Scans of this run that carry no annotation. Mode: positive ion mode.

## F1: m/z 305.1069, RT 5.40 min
"peak_mz","rel_int"
"105.0737","2"
"108.0470","2"
"111.0235","2"
"119.0250","2"
"122.0687","4"
"123.0778","6"
"124.0804","2"
"136.0653","2"
"260.0774","3"
"277.1090","38"
"278.1158","8"
"279.1072","3"
"287.1077","2"
"305.1063","100"

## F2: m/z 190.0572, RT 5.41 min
"peak_mz","rel_int"
"63.0088","6"
"89.0324","64"
"91.0480","7"
"95.0160","11"
"99.0144","7"
"103.0897","7"
"105.0576","8"
"116.0432","100"
"117.0444","8"
"133.0583","7"
"134.0565","9"
"150.0496","7"
"162.0528","6"
"164.0672","7"

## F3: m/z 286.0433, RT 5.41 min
"peak_mz","rel_int"
"93.0270","5"
"108.0404","100"
"115.0460","7"
"119.0284","10"
"122.0597","4"
"130.0673","17"
"131.0626","5"
"135.0527","57"
"136.0601","21"
"158.0500","6"
"162.0788","6"
"207.0668","5"
"267.0870","5"
"286.0408","46"

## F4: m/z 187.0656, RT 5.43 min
"peak_mz","rel_int"
"86.0875","16"
"91.0307","13"
"106.0818","18"
"110.0123","17"
"110.0618","11"
"110.1006","16"
"111.0392","13"
"113.0470","14"
"114.0673","18"
"115.0481","100"
"118.0466","18"
"131.0708","12"
"144.0387","15"
"147.0497","15"

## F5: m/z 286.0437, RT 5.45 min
"peak_mz","rel_int"
"108.0418","100"
"109.0411","5"
"119.0311","7"
"130.0643","6"
"135.0523","56"
"136.0565","13"
"162.0797","8"
"207.0770","4"
"286.0448","24"

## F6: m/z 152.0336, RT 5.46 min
"peak_mz","rel_int"
"95.0476","15"
"95.9648","16"
"96.0668","16"
"103.0231","15"
"107.0574","19"
"108.0594","8"
"110.0788","25"
"121.0768","51"
"122.0798","15"
"123.0875","88"
"124.0737","12"
"134.0570","29"
"135.0829","100"
"152.0348","18"

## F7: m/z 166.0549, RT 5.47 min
"peak_mz","rel_int"
"91.0423","21"
"92.0221","26"
"95.0462","28"
"96.0678","25"
"99.0066","18"
"101.0609","25"
"102.0412","20"
"105.0665","100"
"106.0757","25"
"112.0261","26"
"121.0648","24"
"133.0496","14"
"139.0849","18"
"149.0516","27"

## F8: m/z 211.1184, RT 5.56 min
"peak_mz","rel_int"
"91.0460","21"
"94.0583","38"
"96.0707","19"
"97.0663","21"
"98.0514","100"
"108.0691","36"
"113.0567","22"
"113.1024","30"
"115.0515","53"
"119.0501","27"
"121.0734","41"
"122.0767","25"
"134.0828","20"
"137.0519","20"

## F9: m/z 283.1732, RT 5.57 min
"peak_mz","rel_int"
"108.0395","100"
"110.0513","6"
"119.0314","13"
"130.0603","10"
"134.0786","5"
"135.0524","30"
"136.0580","18"
"207.0715","13"
"243.2591","6"
"265.0823","7"
"266.0891","6"
"267.0922","13"
"268.0565","82"
"281.1025","26"

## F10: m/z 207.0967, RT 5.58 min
"peak_mz","rel_int"
"94.0218","8"
"95.0398","14"
"97.0294","8"
"97.0684","10"
"102.0443","12"
"103.0528","41"
"104.0424","16"
"105.0620","100"
"106.0622","26"
"109.0801","11"
"121.0845","13"
"122.0573","24"
"124.0659","13"
"130.0698","15"

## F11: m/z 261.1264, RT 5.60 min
"peak_mz","rel_int"
"91.0472","14"
"98.0531","13"
"107.0472","100"
"108.0517","10"
"113.0683","5"
"119.0446","6"
"136.0735","17"
"155.0818","3"

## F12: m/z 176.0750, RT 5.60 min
"peak_mz","rel_int"
"103.0673","63"
"104.0490","24"
"105.0601","75"
"107.0456","36"
"108.0353","33"
"109.0501","27"
"112.0217","35"
"116.0607","40"
"118.0588","36"
"123.0879","34"
"127.0522","28"
"130.0644","100"
"131.0765","41"
"133.0425","30"

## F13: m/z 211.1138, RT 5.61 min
"peak_mz","rel_int"
"85.0024","23"
"94.0620","36"
"95.0556","100"
"96.0523","53"
"97.0346","23"
"98.0553","92"
"104.0402","28"
"105.0519","58"
"108.0617","45"
"115.0430","66"
"121.0768","24"
"123.0782","24"
"140.0480","27"
"143.0481","30"

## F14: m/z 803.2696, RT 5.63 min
"peak_mz","rel_int"
"136.0562","17"
"283.1018","55"
"333.0663","45"
"356.1465","17"
"363.1061","21"
"435.7365","17"
"445.3649","19"
"494.0821","17"
"500.1920","30"
"543.1507","100"
"544.1776","44"
"545.1761","23"
"546.1726","19"
"566.1681","20"

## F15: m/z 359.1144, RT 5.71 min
"peak_mz","rel_int"
"96.0350","4"
"108.0433","3"
"297.0840","5"
"304.0834","4"
"330.1114","3"
"333.0471","11"
"339.0917","8"
"340.1111","6"
"341.0976","3"
"342.1050","3"
"343.1340","3"
"356.0693","4"
"357.1242","18"
"359.1123","100"

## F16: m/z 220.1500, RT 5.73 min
"peak_mz","rel_int"
"94.0552","8"
"102.0243","7"
"103.0561","14"
"106.0719","13"
"107.0469","15"
"112.0227","11"
"113.0300","18"
"116.0518","7"
"118.0630","100"
"119.0647","33"
"126.0320","14"
"130.0453","10"
"133.0748","17"
"155.1151","7"

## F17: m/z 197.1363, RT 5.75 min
"peak_mz","rel_int"
"96.0445","7"
"97.0382","12"
"98.0490","19"
"99.0844","10"
"100.0714","100"
"108.0397","8"
"109.0802","13"
"110.0751","10"
"113.0687","9"
"124.1107","65"
"125.0708","11"
"141.1358","22"
"153.0665","9"
"154.0729","18"

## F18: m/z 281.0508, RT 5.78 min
"peak_mz","rel_int"
"93.0481","10"
"100.0773","11"
"105.0473","10"
"107.0582","10"
"108.0366","19"
"121.0236","10"
"122.0602","79"
"123.0770","100"
"154.0521","10"
"260.1165","9"
"261.1341","14"
"262.1332","9"
"264.0975","22"
"265.1137","15"

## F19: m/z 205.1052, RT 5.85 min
"peak_mz","rel_int"
"91.0462","20"
"102.0416","6"
"103.0511","90"
"104.0547","12"
"105.0676","22"
"114.0491","10"
"115.0490","5"
"117.0638","6"
"118.0549","3"
"120.0774","100"
"121.0777","6"
"130.0661","8"
"131.0497","7"
"132.0741","14"

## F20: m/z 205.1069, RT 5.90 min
"peak_mz","rel_int"
"91.0472","27"
"92.0526","4"
"102.0399","4"
"103.0508","87"
"104.0539","8"
"105.0659","11"
"114.0400","18"
"115.0519","4"
"117.0534","5"
"120.0779","100"
"121.0827","8"
"130.0644","4"
"131.0458","6"
"132.0772","6"

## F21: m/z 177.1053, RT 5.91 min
"peak_mz","rel_int"
"92.0395","19"
"95.0380","21"
"102.0410","29"
"103.0503","100"
"104.0458","21"
"105.0561","23"
"106.0244","22"
"117.0518","26"
"119.0541","35"
"120.0532","23"
"129.0430","23"
"130.0702","22"
"131.0759","28"
"132.1060","23"

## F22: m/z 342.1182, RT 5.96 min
"peak_mz","rel_int"
"103.0511","100"
"105.0656","45"
"119.0394","31"
"121.0612","55"
"136.0632","68"
"244.0771","48"
"279.1214","35"
"280.1100","33"
"298.1012","31"
"308.1393","28"
"324.0991","56"
"325.1268","81"
"326.1276","29"
"340.1611","69"

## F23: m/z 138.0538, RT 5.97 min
"peak_mz","rel_int"
"94.0163","13"
"95.0518","15"
"96.0391","28"
"100.9366","5"
"120.0388","100"
"121.0263","5"

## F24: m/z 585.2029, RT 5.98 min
"peak_mz","rel_int"
"299.1043","7"
"325.0809","9"
"351.1193","7"
"387.0673","7"
"389.0822","100"
"390.0783","30"
"391.0829","12"
"407.0912","86"
"408.1003","20"
"409.0954","12"
"430.1063","76"
"431.1108","19"
"583.1506","8"
"585.1960","15"

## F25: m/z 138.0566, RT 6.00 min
"peak_mz","rel_int"
"94.0228","28"
"95.0407","28"
"95.9076","7"
"96.0469","23"
"96.9088","10"
"112.0556","11"
"120.0428","100"
"120.8630","4"
"121.0416","12"
"122.0201","5"

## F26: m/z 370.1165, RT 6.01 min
"peak_mz","rel_int"
"95.0094","42"
"96.0352","16"
"119.0294","17"
"121.0261","69"
"130.0675","18"
"136.0582","100"
"137.0493","16"
"306.1129","15"
"309.1025","14"
"311.1046","16"
"351.1338","14"
"352.1120","25"
"354.1085","19"
"368.1501","42"

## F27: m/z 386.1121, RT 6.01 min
"peak_mz","rel_int"
"95.0365","4"
"103.0507","6"
"109.0452","5"
"119.0310","9"
"121.0334","12"
"129.0495","4"
"136.0607","100"
"137.0567","13"
"251.0596","9"
"266.0916","4"
"288.0808","5"
"366.1127","5"
"370.1892","4"
"384.1178","7"

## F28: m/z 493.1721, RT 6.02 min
"peak_mz","rel_int"
"265.1104","17"
"267.1273","15"
"297.0479","88"
"299.1107","16"
"315.0644","83"
"338.0825","56"
"358.0730","24"
"363.1216","14"
"463.1699","17"
"465.1700","100"
"466.1837","30"
"475.1710","14"
"488.1916","30"
"491.1756","41"

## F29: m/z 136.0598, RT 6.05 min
"peak_mz","rel_int"
"92.0469","21"
"95.0487","27"
"96.0419","100"
"112.0310","17"
"120.0405","67"

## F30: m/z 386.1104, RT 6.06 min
"peak_mz","rel_int"
"103.0515","2"
"107.0472","4"
"109.0471","3"
"119.0313","10"
"121.0370","10"
"135.0402","5"
"136.0607","100"
"137.0542","7"
"251.0509","9"
"252.0580","3"
"384.1600","3"

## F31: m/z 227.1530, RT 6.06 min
"peak_mz","rel_int"
"86.0894","18"
"91.0527","14"
"96.0363","11"
"105.0502","10"
"107.0399","36"
"113.0706","100"
"114.0793","24"
"115.0483","55"
"121.0637","14"
"124.1112","12"
"128.0496","18"
"138.0295","15"
"154.0699","14"
"182.0694","10"

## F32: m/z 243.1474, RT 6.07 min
"peak_mz","rel_int"
"84.0380","29"
"86.0857","25"
"92.0328","15"
"95.0177","22"
"98.0556","51"
"102.0506","21"
"107.0484","100"
"108.0892","17"
"121.0157","15"
"121.0625","22"
"129.0597","82"
"132.1158","17"
"152.1094","15"
"165.0957","16"

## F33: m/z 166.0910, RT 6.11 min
"peak_mz","rel_int"
"93.0443","25"
"103.0539","26"
"105.0677","92"
"106.0762","16"
"107.0384","19"
"108.0716","21"
"109.0684","25"
"110.0728","53"
"120.9471","11"
"121.0709","100"
"122.9622","10"
"123.0806","85"
"138.0275","21"
"149.1136","22"

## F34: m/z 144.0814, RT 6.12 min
"peak_mz","rel_int"
"99.0163","12"
"112.0131","100"
"112.9543","4"
"113.0244","70"
"114.0296","14"
"117.0411","15"
"126.0374","26"

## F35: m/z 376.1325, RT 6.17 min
"peak_mz","rel_int"
"91.0491","8"
"103.0479","18"
"104.0535","2"
"111.0412","30"
"112.0461","3"
"121.0615","76"
"122.0661","12"
"124.0405","2"
"136.0579","6"
"138.0914","2"
"266.0883","100"
"267.0919","13"
"358.1396","4"
"374.1142","8"

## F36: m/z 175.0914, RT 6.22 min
"peak_mz","rel_int"
"91.0415","45"
"94.0391","19"
"95.0536","16"
"103.0537","100"
"104.0507","67"
"105.0565","34"
"117.0597","19"
"120.0878","19"
"121.0712","53"
"126.0410","16"
"130.0595","35"
"131.0576","18"
"143.0578","19"
"148.0682","19"

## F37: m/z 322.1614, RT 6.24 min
"peak_mz","rel_int"
"109.0471","9"
"111.0209","11"
"113.0282","56"
"119.0334","33"
"121.0666","13"
"126.0425","8"
"136.0599","100"
"137.0549","17"
"144.0478","16"
"276.1208","11"
"278.1104","10"
"302.1486","8"
"303.1270","13"
"320.1044","24"

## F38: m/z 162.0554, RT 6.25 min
"peak_mz","rel_int"
"89.9942","3"
"103.0463","37"
"104.0544","5"
"104.9666","10"
"105.0618","100"
"106.0088","6"
"107.0537","21"
"113.0434","20"
"118.0696","18"
"134.0509","19"
"135.8833","3"

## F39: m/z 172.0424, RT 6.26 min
"peak_mz","rel_int"
"95.0460","16"
"102.0371","26"
"102.9646","18"
"103.0881","14"
"112.0944","17"
"117.0501","14"
"126.0359","100"
"127.0338","12"

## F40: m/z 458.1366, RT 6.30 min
"peak_mz","rel_int"
"120.0397","57"
"121.0648","41"
"123.0745","27"
"130.0577","28"
"262.0765","25"
"278.1526","55"
"280.0458","27"
"305.0625","84"
"309.0959","42"
"323.1319","27"
"422.1661","74"
"441.1681","29"
"456.1931","33"
"458.1411","100"

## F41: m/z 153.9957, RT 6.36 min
"peak_mz","rel_int"
"95.0521","18"
"98.0633","19"
"99.0093","4"
"107.0547","100"
"108.0619","16"
"109.0616","19"
"110.0905","30"
"111.9772","16"
"120.1194","3"
"121.0746","20"
"122.0795","47"
"123.0930","31"

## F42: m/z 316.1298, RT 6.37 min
"peak_mz","rel_int"
"118.0735","19"
"121.0497","27"
"130.0608","100"
"131.0573","15"
"136.0586","59"
"270.1133","49"
"271.1157","35"
"273.0909","20"
"287.1496","15"
"296.1113","22"
"298.1217","38"
"299.1214","45"
"300.1133","21"
"314.1225","30"

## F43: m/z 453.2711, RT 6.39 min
"peak_mz","rel_int"
"96.0397","8"
"111.0883","11"
"114.0806","100"
"115.0845","9"
"124.1090","49"
"126.1248","13"
"136.1096","60"
"143.0808","9"
"153.1382","47"
"154.1312","9"
"170.0701","8"
"181.1362","16"
"227.1538","36"
"228.1509","8"

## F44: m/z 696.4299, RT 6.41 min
"peak_mz","rel_int"
"153.1377","8"
"181.1374","10"
"227.1531","15"
"228.1542","2"
"453.2702","100"
"454.2716","34"
"455.2726","5"

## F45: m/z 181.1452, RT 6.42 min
"peak_mz","rel_int"
"91.0462","17"
"93.0645","7"
"94.0512","7"
"102.0447","4"
"103.0501","38"
"104.0546","4"
"121.0629","100"
"122.0649","8"

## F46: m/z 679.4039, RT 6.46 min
"peak_mz","rel_int"
"281.0592","13"
"299.0630","8"
"322.0875","8"
"408.0642","13"
"451.0553","17"
"452.0527","100"
"453.0658","34"
"453.2668","38"
"454.0873","11"
"454.2851","9"
"455.1295","10"
"470.0646","21"
"493.0811","28"
"506.1870","10"

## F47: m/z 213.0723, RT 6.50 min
"peak_mz","rel_int"
"98.0548","6"
"109.0413","3"
"113.0385","33"
"114.0284","9"
"115.0520","10"
"116.0487","11"
"119.0415","3"
"129.0462","3"
"140.0489","100"
"141.0554","12"
"166.0627","3"
"167.0616","7"
"185.0708","7"
"186.0860","3"

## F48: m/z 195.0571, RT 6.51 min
"peak_mz","rel_int"
"91.0520","62"
"94.0518","70"
"98.0569","40"
"104.0475","35"
"105.0732","28"
"107.0569","48"
"108.0711","81"
"109.0737","57"
"113.0268","52"
"121.0726","84"
"122.0860","55"
"126.0988","26"
"135.0868","34"
"137.1038","100"

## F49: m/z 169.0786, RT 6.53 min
"peak_mz","rel_int"
"89.0306","6"
"90.0358","2"
"113.0383","2"
"114.0427","6"
"115.0513","100"
"116.0534","16"
"140.0445","7"
"141.0570","4"
"142.0603","2"
"169.0769","10"

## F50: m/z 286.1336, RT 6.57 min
"peak_mz","rel_int"
"91.0468","46"
"92.0531","6"
"94.0336","6"
"107.0467","6"
"108.0471","10"
"115.0552","10"
"119.0391","36"
"120.0480","6"
"136.0621","100"
"137.0552","9"
"151.0805","14"
"266.1035","8"
"270.0836","7"
"284.1147","17"

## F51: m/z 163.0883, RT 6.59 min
"peak_mz","rel_int"
"90.8981","4"
"94.9615","3"
"95.0302","33"
"103.0524","26"
"104.0508","17"
"105.0657","100"
"106.0934","8"
"108.0774","18"
"120.0471","36"
"122.0756","11"
"123.0432","7"
"124.0820","9"
"134.0561","13"
"146.0495","9"

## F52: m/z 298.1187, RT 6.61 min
"peak_mz","rel_int"
"98.0541","38"
"105.0633","52"
"108.0419","46"
"115.0524","58"
"136.0171","43"
"146.0704","45"
"253.0952","63"
"263.0767","39"
"270.1475","54"
"278.0963","38"
"279.1269","100"
"280.1161","77"
"282.0832","87"
"296.1388","61"

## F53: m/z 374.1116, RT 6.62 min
"peak_mz","rel_int"
"109.0244","19"
"136.0592","18"
"169.0789","17"
"253.0559","8"
"265.0962","13"
"283.1064","100"
"284.1408","10"
"328.0947","13"
"337.1114","12"
"354.1229","11"
"355.1292","18"
"356.1075","24"
"357.1089","14"
"372.1640","33"

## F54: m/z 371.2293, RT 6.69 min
"peak_mz","rel_int"
"127.0865","11"
"136.0627","13"
"269.0914","8"
"282.0970","9"
"294.0939","8"
"323.0881","9"
"325.0857","13"
"326.1102","11"
"336.1213","10"
"351.1456","26"
"352.1348","23"
"353.1275","12"
"354.1038","12"
"369.1419","100"

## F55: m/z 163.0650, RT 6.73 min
"peak_mz","rel_int"
"91.0410","36"
"102.0057","30"
"103.0492","63"
"104.0499","21"
"105.0621","77"
"109.0198","11"
"120.0203","6"
"120.0748","100"

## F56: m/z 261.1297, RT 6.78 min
"peak_mz","rel_int"
"91.0477","7"
"98.0388","3"
"103.0510","62"
"104.0552","6"
"105.0648","3"
"107.0490","4"
"114.0512","3"
"118.0607","2"
"120.0777","100"
"121.0802","8"
"130.0633","2"

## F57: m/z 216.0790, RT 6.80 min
"peak_mz","rel_int"
"97.0031","11"
"98.0029","7"
"99.0202","19"
"103.0542","3"
"112.0184","22"
"113.0255","49"
"114.0283","4"
"115.0216","2"
"126.0355","100"
"127.0383","7"
"128.0360","3"
"144.0456","6"

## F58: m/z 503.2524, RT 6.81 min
"peak_mz","rel_int"
"103.0488","5"
"120.0777","43"
"121.0800","3"
"261.1231","100"
"262.1247","14"
"263.1227","2"

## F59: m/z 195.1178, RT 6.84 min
"peak_mz","rel_int"
"93.0517","15"
"94.0592","87"
"95.0580","20"
"106.0639","13"
"107.0547","28"
"108.0730","29"
"109.0664","23"
"110.0729","14"
"121.0783","35"
"135.0883","100"
"136.0993","47"
"147.0891","15"
"149.1094","59"
"150.1101","19"

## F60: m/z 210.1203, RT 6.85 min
"peak_mz","rel_int"
"91.0477","100"
"92.0497","7"
"95.0462","11"
"98.0550","7"
"103.0484","7"
"107.0453","31"
"108.0582","8"
"109.0675","5"
"115.0525","4"
"119.0468","55"
"120.0486","6"
"121.0764","10"
"136.0479","8"
"151.0749","49"

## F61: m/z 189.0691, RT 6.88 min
"peak_mz","rel_int"
"89.0295","80"
"103.0627","15"
"105.0282","12"
"115.0453","40"
"116.0470","100"
"116.9642","12"
"117.0558","36"
"119.0330","12"
"127.0429","16"
"128.1143","14"
"129.0349","35"
"134.0788","13"
"142.0607","15"
"172.0473","20"

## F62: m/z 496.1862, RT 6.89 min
"peak_mz","rel_int"
"91.0470","6"
"103.0457","11"
"120.0762","52"
"128.0638","6"
"136.0685","7"
"261.1219","100"
"262.1237","20"
"263.1200","7"
"268.0995","6"
"364.1398","94"
"365.1434","22"
"376.1237","10"
"477.1779","5"
"496.1822","94"

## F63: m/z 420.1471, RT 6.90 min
"peak_mz","rel_int"
"95.0446","2"
"119.0454","5"
"151.0683","2"
"288.1173","2"
"322.1167","3"
"323.1073","4"
"333.1082","2"
"334.1001","2"
"346.1094","2"
"360.1348","3"
"374.1271","5"
"402.1438","3"
"418.1726","5"
"420.1437","100"

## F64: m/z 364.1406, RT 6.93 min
"peak_mz","rel_int"
"91.0455","4"
"103.0478","7"
"108.0348","4"
"115.0502","12"
"117.0728","4"
"119.0308","16"
"128.0606","12"
"136.0605","19"
"155.0824","5"
"183.0834","7"
"244.0862","5"
"347.1390","7"
"362.1443","10"
"364.1422","100"

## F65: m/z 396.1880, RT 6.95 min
"peak_mz","rel_int"
"95.0424","11"
"95.0794","12"
"136.0610","30"
"263.0964","25"
"276.1441","100"
"291.1317","12"
"304.1359","32"
"322.1435","14"
"332.1147","11"
"377.1377","15"
"378.1651","50"
"379.1513","16"
"380.1411","21"
"394.1691","42"

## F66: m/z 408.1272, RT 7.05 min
"peak_mz","rel_int"
"105.0353","11"
"108.0364","11"
"119.0335","12"
"129.0689","7"
"136.0605","37"
"137.0405","7"
"153.0630","7"
"247.0944","7"
"272.0839","20"
"389.1353","15"
"390.1450","9"
"392.1126","10"
"406.1669","12"
"408.1231","100"

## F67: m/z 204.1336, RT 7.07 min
"peak_mz","rel_int"
"92.0171","3"
"94.0328","4"
"105.0678","3"
"109.0482","4"
"119.0325","38"
"136.0610","100"
"137.0541","10"
"148.0598","10"

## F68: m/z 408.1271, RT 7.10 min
"peak_mz","rel_int"
"103.0526","39"
"105.0341","54"
"109.0697","55"
"115.0490","51"
"119.0302","53"
"121.0232","42"
"136.0566","87"
"274.1160","53"
"280.0832","36"
"363.1111","40"
"378.0815","37"
"390.1290","100"
"392.1189","46"
"406.1955","90"

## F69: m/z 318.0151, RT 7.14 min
"peak_mz","rel_int"
"107.0432","13"
"108.0409","43"
"114.0602","14"
"120.0475","11"
"135.0501","35"
"136.0607","36"
"270.1266","34"
"271.1006","20"
"272.0869","16"
"298.1170","100"
"299.1184","40"
"302.0707","13"
"303.1351","74"
"318.0128","50"

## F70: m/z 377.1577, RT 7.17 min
"peak_mz","rel_int"
"136.0592","1"
"216.0919","3"
"317.1357","2"
"345.1305","53"
"346.1308","11"
"377.1555","100"

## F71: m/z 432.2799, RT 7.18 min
"peak_mz","rel_int"
"136.0628","11"
"148.0623","7"
"277.1448","10"
"282.1138","8"
"296.1426","10"
"297.1305","10"
"300.1379","9"
"309.1901","8"
"327.1871","9"
"371.2284","8"
"415.1183","8"
"415.2507","100"
"416.2414","10"
"430.1799","16"

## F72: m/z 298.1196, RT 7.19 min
"peak_mz","rel_int"
"105.0652","7"
"119.0342","5"
"130.0631","17"
"132.0392","11"
"136.0618","21"
"146.0591","7"
"272.1522","6"
"279.1077","23"
"280.0915","9"
"281.1015","5"
"282.1246","100"
"283.1057","8"
"296.1349","11"
"298.1206","16"

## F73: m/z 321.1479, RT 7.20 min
"peak_mz","rel_int"
"102.0357","11"
"103.0195","16"
"114.0502","22"
"120.0436","10"
"132.0475","3"
"149.0721","3"
"191.0872","3"
"303.1360","100"
"304.1404","16"
"305.1305","5"

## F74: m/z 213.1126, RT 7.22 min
"peak_mz","rel_int"
"113.0391","2"
"115.0520","100"
"116.0532","12"
"140.0485","14"
"141.0571","4"
"167.0720","2"
"195.0920","4"

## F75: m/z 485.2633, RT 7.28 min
"peak_mz","rel_int"
"107.0395","10"
"120.0823","20"
"132.1040","29"
"136.0540","15"
"243.1288","18"
"261.1219","100"
"285.0485","12"
"292.0926","12"
"302.1048","12"
"377.1635","20"
"405.1093","14"
"421.1712","14"
"470.1506","12"
"483.1667","24"

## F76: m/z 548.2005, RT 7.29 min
"peak_mz","rel_int"
"136.0582","44"
"261.1215","93"
"286.0954","57"
"288.0996","92"
"289.1165","76"
"290.1021","100"
"304.1143","52"
"329.1010","50"
"333.0569","76"
"356.0658","79"
"412.1648","54"
"416.1826","100"
"532.1932","44"
"546.2000","60"

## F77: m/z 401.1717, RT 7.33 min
"peak_mz","rel_int"
"96.0365","10"
"108.0426","18"
"109.0478","9"
"126.0545","4"
"134.0572","5"
"136.0378","5"
"264.1294","6"
"268.0949","9"
"288.1161","6"
"333.0482","6"
"383.1551","100"
"384.1703","20"
"385.1524","10"
"399.1738","5"

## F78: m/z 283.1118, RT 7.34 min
"peak_mz","rel_int"
"91.0442","8"
"103.0496","5"
"106.0522","8"
"107.0459","6"
"118.0775","6"
"120.0512","7"
"136.0638","7"
"181.0605","6"
"263.0944","100"
"263.9635","4"
"264.0876","66"
"265.0864","29"
"267.1163","13"
"281.1009","19"

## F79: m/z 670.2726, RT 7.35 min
"peak_mz","rel_int"
"261.1200","76"
"280.0963","55"
"299.0818","34"
"333.0991","39"
"334.0907","36"
"342.1217","30"
"383.1414","37"
"407.1405","39"
"410.1227","40"
"411.1275","42"
"412.1256","100"
"428.1436","39"
"431.1763","31"
"534.1639","38"

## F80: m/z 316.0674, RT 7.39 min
"peak_mz","rel_int"
"115.0531","2"
"130.0619","6"
"146.0578","2"
"270.0864","100"
"271.0851","24"
"272.0979","3"
"283.1058","43"
"284.1147","11"
"298.1035","3"
"300.1044","2"
"314.1183","3"

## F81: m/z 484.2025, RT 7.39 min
"peak_mz","rel_int"
"114.0577","3"
"120.0767","36"
"261.1223","100"
"262.1243","16"
"266.0828","8"
"284.0989","3"
"308.1116","3"
"370.1283","3"
"392.1258","5"
"410.1289","20"
"411.1286","4"
"465.1577","4"
"467.1602","5"
"482.1682","8"

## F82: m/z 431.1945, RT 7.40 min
"peak_mz","rel_int"
"148.0629","18"
"261.1262","33"
"262.1001","31"
"284.1425","20"
"295.1106","28"
"296.1331","100"
"297.1152","20"
"298.0445","24"
"355.1063","21"
"385.1104","18"
"413.1714","23"
"415.1273","20"
"415.2769","17"
"429.1594","44"

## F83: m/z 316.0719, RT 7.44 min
"peak_mz","rel_int"
"130.0634","4"
"136.0583","2"
"144.0832","4"
"270.0865","100"
"271.0880","18"
"272.0864","2"
"283.1086","10"
"284.1118","3"
"316.0754","58"

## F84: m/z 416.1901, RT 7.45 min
"peak_mz","rel_int"
"95.0425","6"
"107.0442","29"
"111.0363","3"
"123.0484","3"
"136.0640","5"
"263.1203","9"
"280.1143","4"
"283.1166","4"
"290.1522","4"
"352.1067","3"
"397.1404","5"
"398.1790","6"
"414.1669","15"
"416.1905","100"

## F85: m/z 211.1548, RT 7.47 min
"peak_mz","rel_int"
"94.0567","10"
"97.0442","13"
"98.0521","50"
"108.0747","9"
"109.0809","13"
"112.0204","11"
"113.0651","9"
"114.0892","100"
"125.0653","10"
"135.0904","12"
"138.1268","28"
"154.0720","20"
"155.1479","9"
"183.1472","11"

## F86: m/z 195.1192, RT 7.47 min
"peak_mz","rel_int"
"94.0578","8"
"95.0575","8"
"107.0578","33"
"108.0664","17"
"121.0730","56"
"122.0806","30"
"123.0894","86"
"124.0915","7"
"133.0708","7"
"135.0883","10"
"136.1011","8"
"149.1085","100"
"150.1085","14"
"177.1033","5"

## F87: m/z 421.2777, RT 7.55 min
"peak_mz","rel_int"
"98.0570","15"
"110.0541","12"
"113.0733","8"
"114.0883","100"
"115.0854","8"
"127.0918","14"
"136.0639","6"
"138.1263","50"
"139.1295","7"
"154.0728","33"
"155.1558","15"
"183.1527","6"
"211.1470","35"
"419.1665","6"

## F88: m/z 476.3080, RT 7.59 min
"peak_mz","rel_int"
"133.0871","16"
"136.0583","14"
"266.0910","9"
"297.0793","8"
"300.1247","12"
"301.1299","9"
"310.1054","7"
"371.2258","7"
"456.1768","16"
"457.1481","10"
"458.2038","7"
"459.2824","75"
"460.2832","22"
"474.2062","100"

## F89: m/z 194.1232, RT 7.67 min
"peak_mz","rel_int"
"91.0489","13"
"93.0645","6"
"94.0560","4"
"102.0420","4"
"103.0501","32"
"104.0511","5"
"107.0568","3"
"108.0651","2"
"121.0628","100"
"122.0669","14"
"123.0835","6"
"124.0366","3"
"136.0779","3"
"149.1098","9"

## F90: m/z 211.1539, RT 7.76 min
"peak_mz","rel_int"
"97.0451","5"
"98.0536","100"
"99.0640","5"
"109.0790","7"
"114.0882","33"
"125.0662","7"
"127.0835","8"
"137.0715","7"
"138.1274","40"
"153.0660","8"
"154.0737","22"
"155.1536","16"
"183.1527","11"
"211.1522","7"

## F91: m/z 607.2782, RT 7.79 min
"peak_mz","rel_int"
"283.0753","100"
"301.0852","21"
"322.1109","16"
"324.0993","41"
"334.1810","24"
"369.1425","49"
"370.1471","16"
"379.1306","31"
"397.1395","97"
"398.1537","18"
"415.1497","19"
"438.1671","40"
"588.1877","17"
"605.2001","22"

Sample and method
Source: Niallia circulans
MS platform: micrOTOF-Q II
Preparation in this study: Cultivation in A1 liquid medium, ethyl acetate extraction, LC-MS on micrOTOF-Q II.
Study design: Marine bacterial isolates were grown in A1 liquid medium and extracted with ethyl acetate for molecular networking. The runs cover different isolates plus a medium control.
Material: culture extract
Extract: ethyl acetate
Medium: A1 liquid medium
Data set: Dataset Creation from GNPS Molcular Networking - LOTE03
Tags: Marine, Bacteria
Accession: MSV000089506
